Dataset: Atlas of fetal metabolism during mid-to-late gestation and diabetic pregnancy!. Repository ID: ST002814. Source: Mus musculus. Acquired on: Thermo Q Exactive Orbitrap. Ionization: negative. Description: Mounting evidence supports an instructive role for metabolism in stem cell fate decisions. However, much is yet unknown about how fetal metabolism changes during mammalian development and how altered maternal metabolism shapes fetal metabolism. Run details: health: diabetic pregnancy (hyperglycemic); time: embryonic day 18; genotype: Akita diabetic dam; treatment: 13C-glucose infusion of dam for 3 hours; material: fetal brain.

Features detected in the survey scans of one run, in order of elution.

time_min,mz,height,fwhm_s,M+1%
6.24,99.0438,1.2e5,25,-
6.24,137.0327,1.2e5,31,-
6.24,252.0653,9.9e4,34,16
6.24,115.0022,8.9e4,22,-
6.24,135.0339,8.8e4,25,-
6.24,160.0601,4.7e4,25,-
6.24,193.0708,4.6e4,25,-
6.24,347.0575,3.9e4,22,-
6.24,180.1309,3.7e4,15,-
6.24,135.0216,3.7e4,31,-
6.24,500.2965,3.2e4,12,-
6.24,135.0355,3.0e4,25,-
6.24,135.0390,2.6e4,16,-
6.24,663.3803,2.1e4,12,-
6.24,184.9684,1.9e4,41,-
6.24,135.0369,1.8e4,19,-
6.24,352.1242,1.8e4,22,-
6.24,350.1085,1.7e4,22,-
6.24,326.0615,1.5e4,15,-
6.29,158.1174,1.7e5,25,8
6.29,73.0281,1.5e5,28,-
6.29,365.1192,1.4e5,19,-
6.29,360.1296,1.4e5,19,-
6.29,135.0704,1.3e5,25,-
6.29,262.1291,1.2e5,19,-
6.29,347.1089,1.2e5,16,-
6.29,141.0155,1.0e5,25,-
6.29,159.0398,9.3e4,22,-
6.29,135.0230,9.2e4,31,-
6.29,160.0966,8.7e4,25,-
6.29,203.1028,7.3e4,25,-
6.29,356.0650,6.6e4,19,-
6.29,185.0057,6.2e4,28,-
6.29,383.2025,6.0e4,19,-
6.29,362.1018,5.9e4,22,-
6.29,339.1097,5.4e4,13,-
6.29,178.1074,4.3e4,25,-
6.29,206.1021,4.3e4,22,-
6.29,225.0371,4.0e4,19,-
6.29,135.0067,3.9e4,22,-
6.29,338.0543,3.0e4,12,-
6.29,135.0168,2.8e4,12,-
6.29,381.2235,2.7e4,13,-
6.29,201.1236,2.1e4,19,-
6.29,182.9795,2.0e4,16,-
6.29,166.1100,1.6e4,16,-
6.34,245.1136,1.2e5,31,-
6.34,383.1129,1.2e5,19,-
6.34,344.1011,9.3e4,16,-
6.34,211.0384,7.8e4,28,-
6.34,345.1031,7.3e4,28,-
6.34,327.1587,7.0e4,28,-
6.34,135.0441,4.4e4,19,-
6.34,318.1026,3.8e4,16,-
6.34,334.1977,3.4e4,13,-
6.34,364.1349,3.2e4,13,-
6.34,144.1017,3.2e4,25,-
6.34,397.1147,2.9e4,12,-
6.34,319.1059,2.5e4,16,-
6.34,193.0345,2.1e4,15,-
6.34,236.0767,1.8e4,12,-
6.34,167.0526,1.5e4,31,-
6.40,283.0293,1.2e5,25,-
6.40,366.1080,8.5e4,15,-
6.40,152.9944,6.0e4,22,-
6.40,116.0339,6.0e4,28,-
6.40,349.1609,5.3e4,16,-
6.40,370.1136,4.4e4,12,-
6.40,373.1242,4.1e4,15,-
6.40,195.0740,3.7e4,19,-
6.40,417.1872,3.4e4,19,-
6.40,175.0237,2.7e4,25,-
6.40,162.0476,1.9e4,16,-
6.45,113.0230,1.8e5,22,12
6.45,103.0023,1.3e5,28,-
6.45,371.0822,1.1e5,22,-
6.45,322.0818,1.1e5,22,-
6.45,154.0166,1.1e5,16,-
6.45,361.0063,8.7e4,25,-
6.45,182.9551,8.0e4,105,-
6.45,191.0551,6.9e4,19,-
6.45,347.0839,6.5e4,16,-
6.45,242.0510,6.0e4,15,-
6.45,158.0446,5.6e4,22,-
6.45,341.0369,5.5e4,16,-
6.45,353.0720,4.3e4,15,-
6.45,359.1188,4.0e4,12,-
6.45,355.0511,3.9e4,22,-
6.45,173.0811,3.9e4,25,-
6.45,389.0930,3.7e4,15,-
6.45,197.0212,3.6e4,19,-
6.45,343.0874,3.4e4,12,-
6.45,326.0880,3.2e4,19,-
6.45,340.1606,3.2e4,12,-
6.45,94.9911,3.0e4,40,-
6.45,167.0772,2.9e4,19,-
6.45,282.0331,2.9e4,19,-
6.45,321.1126,2.8e4,19,-
6.45,329.0983,2.7e4,12,-
6.45,313.0773,2.6e4,12,-
6.45,370.0992,2.3e4,19,-
6.45,284.1247,2.1e4,25,-
6.45,184.9534,1.8e4,19,-
6.45,160.0239,1.7e4,25,-
6.50,303.0576,2.3e5,19,13
6.50,227.1028,9.3e4,95,-
6.50,437.0691,8.1e4,16,-
6.50,153.0156,6.1e4,16,-
6.50,325.0404,5.9e4,25,-
6.50,184.9668,4.7e4,41,-
6.50,168.0173,4.4e4,22,-
6.50,267.0246,4.3e4,16,-
6.50,161.0556,3.4e4,22,-
6.50,238.0497,2.8e4,31,-
6.50,390.1419,2.6e4,25,-
6.50,185.0752,2.5e4,22,-
6.50,182.0650,2.4e4,12,-
6.50,178.0708,2.4e4,16,-
6.50,95.0125,1.6e4,19,-
6.55,307.0665,1.4e5,28,-
6.55,413.0706,8.6e4,16,-
6.55,357.0317,6.3e4,22,-
6.55,455.0793,4.2e4,16,-
6.55,253.0922,3.4e4,25,-
6.55,252.0542,3.1e4,28,-
6.55,456.1299,2.4e4,13,-
6.55,134.9598,1.9e4,28,-
6.55,374.0585,1.8e4,13,-
6.60,377.0578,1.1e5,22,-
6.60,257.0774,1.0e5,19,-
6.60,140.9179,9.0e4,19,-
6.60,403.5546,7.8e4,19,32
6.60,254.9326,7.1e4,28,-
6.60,317.1081,5.1e4,19,-
6.60,254.6971,5.0e4,19,-
6.60,353.0888,4.1e4,28,-
6.60,125.0342,3.9e4,19,-
6.60,411.0815,3.6e4,13,-
6.60,272.0540,3.1e4,13,-
6.60,378.0960,3.0e4,16,-
6.60,165.0330,2.8e4,16,-
6.60,261.9917,1.9e4,13,-
6.66,142.9159,9.1e4,22,-
6.66,248.9446,8.7e4,16,-
6.66,246.9466,8.2e4,16,-
6.66,269.9614,8.0e4,25,-
6.66,252.9348,7.1e4,25,-
6.66,257.8185,6.2e4,16,-
6.66,255.8217,6.0e4,16,-
6.66,808.1172,5.9e4,22,-
6.66,333.0682,5.8e4,13,-
6.66,303.0014,4.6e4,16,-
6.66,282.1190,4.6e4,35,-
6.66,205.0366,4.0e4,16,-
6.66,337.0036,3.3e4,13,-
6.71,293.0541,1.4e5,22,-
6.71,254.8815,1.2e5,22,-
6.71,320.0914,1.2e5,22,-
6.71,252.8835,1.1e5,22,-
6.71,182.8984,1.1e5,34,-
6.71,271.9594,8.1e4,25,-
6.71,267.0176,7.2e4,19,-
6.71,96.9935,6.7e4,22,-
6.71,239.1142,6.6e4,25,-
6.71,265.0020,5.7e4,37,-
6.71,357.0667,5.5e4,37,-
6.71,268.9297,4.7e4,13,-
6.71,295.0508,4.5e4,13,-
6.71,312.9078,4.0e4,13,-
6.71,239.0295,4.0e4,13,-
6.71,324.0976,3.8e4,19,-
6.71,330.9182,3.6e4,13,-
6.71,358.1249,2.7e4,16,-
6.71,167.0433,2.4e4,19,-
6.76,285.0449,1.9e5,19,-
6.76,347.1022,1.8e5,25,14
6.76,92.9266,1.4e5,22,-
6.76,325.0939,1.4e5,25,20
6.76,174.0396,1.2e5,37,-
6.76,94.9237,1.2e5,22,-
6.76,184.0808,1.1e5,28,-
6.76,305.0443,1.1e5,34,-
6.76,269.0153,9.3e4,19,-
6.76,222.0645,8.3e4,19,-
6.76,355.1045,8.0e4,19,-
6.76,227.0334,7.7e4,40,-
6.76,166.0429,7.2e4,49,-
6.76,327.0860,6.7e4,19,-
6.76,196.0639,5.9e4,22,-
6.76,190.0500,5.7e4,22,-
6.76,217.0823,5.4e4,22,-
6.76,284.0484,4.7e4,19,-
6.76,306.0121,4.7e4,13,-
6.76,170.8322,4.5e4,16,-
6.76,152.8824,4.0e4,13,-
6.76,150.8853,3.8e4,13,-
6.76,188.0666,3.4e4,16,-
6.76,264.0073,3.0e4,13,-
6.76,291.0653,2.7e4,13,-
6.81,220.0574,2.4e5,22,-
6.81,290.9903,2.3e5,19,15
6.81,210.9307,2.3e5,22,-
6.81,161.0079,2.3e5,34,-
6.81,288.9924,2.1e5,19,16
6.81,326.0641,1.4e5,15,-
6.81,381.0837,1.2e5,19,-
6.81,348.0864,1.1e5,19,-
6.81,250.0926,1.0e5,19,-
6.81,373.0981,1.0e5,19,-
6.81,363.0220,9.9e4,22,-
6.81,399.1304,9.6e4,15,-
6.81,222.0549,8.6e4,19,-
6.81,370.1396,8.5e4,15,-
6.81,377.1557,8.4e4,19,-
6.81,304.0153,6.6e4,19,-
6.81,132.8665,5.8e4,40,-
6.81,96.9583,5.7e4,19,-
6.81,380.0874,4.4e4,15,-
6.81,418.1113,4.3e4,15,-
6.81,118.0445,4.2e4,12,-
6.81,186.0873,4.0e4,22,-
6.81,256.1129,3.9e4,12,-
6.81,203.1030,3.8e4,12,-
6.81,251.0960,3.2e4,12,-
6.81,224.0617,2.7e4,13,-
6.87,201.8010,2.4e5,9,-
6.87,195.0095,2.4e5,15,-
6.87,290.0877,2.1e5,18,-
6.87,247.0497,1.7e5,18,-
6.87,344.0744,1.4e5,15,-
6.87,185.0113,1.4e5,21,-
6.87,136.8903,1.3e5,9,-
6.87,118.0154,1.3e5,24,-
6.87,242.0333,1.2e5,18,-
6.87,311.1081,1.2e5,18,-
6.87,244.0223,1.1e5,24,-
6.87,226.9040,9.8e4,28,-
6.87,286.9115,9.6e4,19,-
6.87,366.0564,9.0e4,15,-
6.87,381.0304,8.9e4,40,-
6.87,286.1234,8.7e4,22,-
6.87,114.0295,8.7e4,21,-
6.87,214.9950,8.1e4,27,-
6.87,178.0055,8.0e4,12,-
6.87,245.0064,8.0e4,25,-
6.87,226.9563,7.5e4,24,-
6.87,236.9622,7.0e4,12,-
6.87,401.0924,7.0e4,18,-
6.87,209.9331,6.8e4,22,-
6.87,238.9600,6.6e4,12,-
6.87,226.9840,6.4e4,28,-
6.87,274.1769,6.4e4,15,-
6.87,227.0048,6.1e4,25,-
6.87,139.9832,5.6e4,18,-
6.87,194.9048,5.6e4,15,-
6.87,232.9239,5.5e4,12,-
6.87,250.0498,4.4e4,15,-
6.87,346.0712,4.3e4,15,-
6.87,344.1092,4.1e4,18,-
6.87,300.0014,4.1e4,12,-
6.87,171.0764,3.4e4,25,-
6.87,72.9917,2.9e4,37,-
6.91,431.1032,2.2e5,21,18
6.91,429.1409,2.0e5,18,20
6.91,209.0657,2.0e5,21,-
6.91,144.0051,1.5e5,30,-
6.91,118.0833,1.4e5,15,-
6.91,72.0077,1.2e5,21,-
6.91,118.0354,1.2e5,21,-
6.91,256.0490,1.0e5,28,-
6.91,384.1189,9.2e4,15,-
6.91,276.0945,8.4e4,12,-
6.91,227.0875,8.3e4,28,-
6.91,118.0540,7.2e4,18,-
6.91,429.0874,6.4e4,15,-
6.91,176.0553,5.9e4,30,-
6.91,428.1447,5.0e4,15,-
6.91,292.0156,4.5e4,12,-
6.91,343.0501,4.0e4,18,-
6.91,118.0532,3.9e4,15,-
6.91,279.0662,3.7e4,12,-
6.91,216.9923,3.6e4,18,-
6.91,247.0035,2.8e4,19,-
6.96,195.0194,1.5e5,18,-
6.96,195.1211,1.4e5,12,-
6.96,328.1242,1.4e5,15,-
6.96,449.1139,1.3e5,18,-
6.96,112.9865,1.1e5,52,-
6.96,259.0905,1.0e5,12,-
6.96,322.0942,9.7e4,15,-
6.96,399.0941,9.2e4,21,-
6.96,405.1243,9.2e4,18,-
6.96,299.0244,8.8e4,21,-
6.96,366.1200,8.7e4,18,-
6.96,368.1236,7.3e4,27,-
6.96,278.0631,7.0e4,15,-
6.96,288.1196,6.9e4,21,-
6.96,391.1087,6.2e4,18,-
6.96,413.1097,6.1e4,18,-
6.96,266.9998,4.7e4,18,-
6.96,190.9903,4.6e4,33,-
6.96,119.0467,3.6e4,12,-
6.96,230.0661,3.2e4,15,-
7.01,375.1529,2.3e5,12,-
7.01,220.0391,2.3e5,18,25
7.01,201.0702,1.8e5,21,-
7.01,369.1200,1.8e5,40,25
7.01,414.1386,1.7e5,12,-
7.01,264.1084,1.7e5,21,-
7.01,301.1237,1.6e5,15,-
7.01,443.1201,1.6e5,18,-
7.01,118.0630,1.4e5,18,-
7.01,222.0458,8.5e4,15,-
7.01,487.1464,8.4e4,18,-
7.01,375.1402,7.8e4,18,-
7.01,381.0717,7.2e4,21,-
7.01,265.1117,6.7e4,15,-
7.01,309.0934,6.4e4,12,-
7.01,177.0393,6.0e4,24,-
7.01,270.1285,5.5e4,15,-
7.01,199.0634,5.2e4,12,-
7.01,228.0633,4.4e4,15,-
7.01,191.0475,4.1e4,37,-
7.01,302.0723,3.5e4,15,-
7.06,198.0601,1.9e5,21,-
7.06,194.9771,1.6e5,21,-
7.06,131.0335,1.5e5,51,-
7.06,436.1576,1.5e5,18,-
7.06,375.1136,1.4e5,21,36
7.06,195.1237,1.1e5,24,-
7.06,118.0643,9.4e4,21,-
7.06,382.1022,8.2e4,15,-
7.06,433.1117,7.5e4,15,-
7.06,306.0987,6.3e4,15,-
7.06,397.1146,6.1e4,18,-
7.06,316.1157,6.0e4,15,-
7.06,170.9459,5.8e4,15,-
7.06,381.1339,5.4e4,15,-
7.06,195.0134,5.0e4,12,-
7.06,172.0716,4.8e4,15,-
7.06,190.0311,4.8e4,21,-
7.06,144.0653,3.5e4,18,-
7.11,282.0509,2.1e5,18,-
7.11,334.0805,1.8e5,15,-
7.11,299.1008,1.7e5,21,-
7.11,433.1450,1.6e5,15,-
7.11,389.1197,1.5e5,18,-
7.11,306.0858,1.2e5,12,-
7.11,282.0645,1.1e5,24,-
7.11,426.1289,1.0e5,18,-
7.11,91.0297,9.6e4,45,-
7.11,152.9945,9.2e4,18,-
7.11,124.9996,8.5e4,24,-
7.11,302.1004,8.3e4,21,-
7.11,372.1296,8.1e4,18,-
7.11,310.1140,7.1e4,12,-
7.11,386.1092,6.1e4,24,-
7.11,430.1346,5.5e4,12,-
7.11,94.9907,3.0e4,37,-
7.17,226.0477,2.4e5,21,-
7.17,231.0978,2.2e5,24,-
7.17,637.1942,1.6e5,15,-
7.17,182.9909,1.1e5,84,-
7.17,366.1080,1.1e5,18,-
7.17,318.0376,8.9e4,27,-
7.17,168.0419,8.1e4,27,-
7.17,643.2476,8.0e4,12,-
7.17,78.9572,7.6e4,21,-
7.17,379.1448,6.3e4,12,-
7.17,242.0509,5.9e4,12,-
7.17,407.0789,5.6e4,12,-
7.21,294.0282,2.1e5,24,-
7.21,368.1071,2.0e5,21,-
7.21,369.1099,1.6e5,15,-
7.21,336.0963,1.5e5,12,-
7.21,370.1140,1.5e5,18,-
7.21,309.0864,1.4e5,15,-
7.21,152.0428,1.3e5,30,-
7.21,631.1393,1.2e5,15,-
7.21,211.0815,7.0e4,21,-
7.21,312.0860,6.8e4,12,-
7.26,88.0487,2.4e5,18,-
7.26,88.0419,1.8e5,12,-
7.26,88.0415,1.7e5,21,-
7.26,392.2002,1.3e5,15,-
7.26,88.0618,1.2e5,21,-
7.26,182.8966,1.1e5,49,-
7.26,249.1287,9.7e4,30,-
7.26,128.0061,9.6e4,24,-
7.26,314.0182,8.2e4,24,-
7.26,402.1636,8.0e4,15,-
7.26,341.1491,7.9e4,30,-
7.26,436.1118,7.0e4,27,-
7.26,279.0761,6.3e4,33,-
7.26,95.0124,6.2e4,30,-
7.26,333.0597,4.9e4,18,-
7.31,761.1887,2.4e5,18,-
7.31,315.0496,2.2e5,27,-
7.31,163.9985,2.2e5,33,-
7.31,249.0348,2.2e5,24,-
